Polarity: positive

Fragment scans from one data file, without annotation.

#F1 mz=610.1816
84.9603 (88), 90.9772 (100), 98.9626 (4), 158.9653 (27), 220.9358 (3), 226.9534 (7), 288.9247 (8)

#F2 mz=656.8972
80.9486 (100), 82.9457 (21), 98.9201 (6), 175.1201 (3), 203.0539 (17), 527.1649 (70)

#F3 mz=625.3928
58.0667 (9), 83.0863 (36), 164.0102 (39), 357.1487 (100), 358.1549 (5), 445.3156 (23), 489.3430 (27), 520.3268 (13), 533.3707 (37), 542.3387 (15), 542.8293 (25), 564.3557 (14), 577.3979 (31), 586.3680 (15), 586.8700 (4), 599.4963 (40), 601.5164 (13), 621.4251 (36)

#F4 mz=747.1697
85.0291 (10), 90.0556 (4), 145.0502 (5), 148.0611 (7), 163.0612 (18), 203.0536 (18), 325.1154 (7), 365.1089 (100), 366.1122 (10), 383.1183 (5), 527.1649 (78), 689.2197 (28)

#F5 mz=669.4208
357.1487 (80), 358.1549 (4), 498.3159 (7), 520.3268 (11), 520.8295 (6), 542.3387 (12), 542.8293 (20), 564.8564 (8), 586.3680 (12), 608.3787 (5), 625.3972 (100), 669.4253 (76)

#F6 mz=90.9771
64.9785 (2), 86.0971 (1), 90.9772 (100)

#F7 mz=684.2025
84.9603 (88), 90.9772 (100), 158.9653 (27), 220.9358 (3), 226.9534 (7), 288.9247 (8)

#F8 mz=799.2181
85.0291 (10), 90.0556 (4), 145.0502 (5), 148.0611 (7), 163.0612 (18), 203.0536 (18), 325.1154 (7), 365.1089 (100), 366.1122 (10), 383.1183 (5), 527.1649 (78), 689.2197 (28)

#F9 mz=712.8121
84.9603 (88), 90.9772 (100), 97.9697 (12), 99.9874 (9), 158.9653 (27), 220.9358 (3), 226.9534 (7), 288.9247 (8)

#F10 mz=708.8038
90.9772 (100), 102.1284 (8), 158.9653 (27), 184.0744 (22), 220.9358 (3), 226.9534 (7), 288.9247 (8)

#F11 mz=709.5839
84.9603 (88), 90.9772 (100), 102.1284 (8), 158.9653 (27), 184.0744 (22), 220.9358 (3), 226.9534 (7), 288.9247 (8)

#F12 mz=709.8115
90.9772 (100), 102.1284 (8), 158.9653 (27), 184.0744 (22), 220.9358 (3), 226.9534 (7), 288.9247 (8)
